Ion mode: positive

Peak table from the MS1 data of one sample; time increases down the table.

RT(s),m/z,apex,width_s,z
945,524.482,7.2e1,5,-
945,182.959,4.3e1,4,-
945,628.532,3.9e1,14,-
945,568.384,3.2e1,4,-
945,482.440,3.1e1,4,-
945,599.467,1.9e1,6,-
945,497.463,1.7e1,4,-
945,728.645,1.6e1,5,-
946,646.575,6.0e1,11,-
946,182.964,5.1e1,8,-
946,690.631,4.4e1,14,-
946,504.421,1.9e1,5,-
946,1167.566,1.9e1,4,-
946,103.963,1.8e1,14,-
946,273.162,1.8e1,5,-
946,588.500,6.1e1,26,-
946,591.523,5.3e1,12,-
946,593.536,5.0e1,7,-
946,939.507,2.9e1,4,-
946,612.599,2.2e1,3,-
946,245.868,1.9e1,4,-
946,699.605,1.8e1,6,-
947,510.459,5.1e1,9,-
947,413.244,3.9e1,6,-
947,496.446,3.5e1,6,-
947,337.260,2.6e1,7,-
947,544.453,2.1e1,4,-
947,226.945,1.8e1,4,-
947,554.522,7.1e1,15,-
947,354.175,7.1e1,4,-
947,596.561,6.8e1,6,-
947,602.521,6.2e1,11,-
947,607.378,4.5e1,3,-
947,471.214,4.1e1,9,-
947,537.479,3.6e1,8,-
947,356.170,3.6e1,3,-
947,498.475,3.2e1,6,-
947,535.459,2.9e1,5,-
947,558.452,2.5e1,4,-
947,495.434,2.1e1,7,-
